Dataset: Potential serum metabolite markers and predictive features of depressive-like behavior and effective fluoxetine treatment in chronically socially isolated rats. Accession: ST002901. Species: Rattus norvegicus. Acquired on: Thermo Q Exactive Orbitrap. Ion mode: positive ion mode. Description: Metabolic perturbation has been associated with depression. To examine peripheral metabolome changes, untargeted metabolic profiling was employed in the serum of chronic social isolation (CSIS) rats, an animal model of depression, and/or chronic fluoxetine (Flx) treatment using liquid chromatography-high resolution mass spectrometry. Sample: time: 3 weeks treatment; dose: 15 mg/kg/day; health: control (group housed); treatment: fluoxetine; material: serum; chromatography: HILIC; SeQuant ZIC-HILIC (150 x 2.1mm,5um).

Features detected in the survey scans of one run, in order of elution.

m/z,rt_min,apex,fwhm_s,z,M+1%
102.0548,11.17,3.8e5,16,-,-
67.0417,11.17,3.3e5,125,-,-
179.0618,11.17,2.4e5,65,-,-
209.0537,11.17,2.2e5,56,-,-
84.0442,11.17,1.9e5,16,-,-
195.1223,11.17,1.9e5,16,-,-
220.0882,11.17,1.8e5,36,-,-
83.0684,11.17,1.3e5,23,-,-
142.0859,11.17,1.1e5,36,-,-
230.1516,11.17,1.1e5,23,-,-
69.0447,11.17,1.0e5,23,-,-
170.0919,11.17,9.8e4,13,-,-
208.0600,11.17,9.0e4,29,-,-
76.0392,11.17,8.2e4,23,-,-
122.0963,11.17,5.5e4,13,-,-
118.0650,11.17,5.5e4,13,-,-
786.5969,11.17,5.1e4,16,-,-
118.1225,11.17,4.4e4,13,-,-
100.0391,11.17,4.1e4,20,-,-
111.0915,11.17,4.1e4,13,-,-
112.0755,11.22,5.3e5,10,-,-
524.3698,11.22,3.5e5,26,-,-
544.3386,11.22,2.9e5,13,-,-
162.0758,11.22,2.9e5,16,-,-
129.1020,11.22,2.5e5,10,-,-
111.0551,11.22,8.0e4,16,-,-
106.0524,11.22,5.3e4,23,-,-
121.0687,11.28,8.0e5,13,-,-
125.0758,11.28,7.5e5,13,-,-
131.0813,11.28,7.2e5,13,-,-
176.0293,11.28,4.7e5,26,-,-
90.0578,11.28,4.3e5,13,-,-
91.0519,11.28,3.6e5,13,-,-
90.0509,11.28,1.6e5,13,-,-
136.0474,11.33,1.6e6,10,-,-
707.9270,11.33,1.2e6,10,-,-
62.9815,11.33,7.7e4,29,-,-
104.9922,11.39,1.2e6,29,-,-
105.0459,11.39,1.2e6,23,-,-
132.0716,11.39,1.2e6,19,-,-
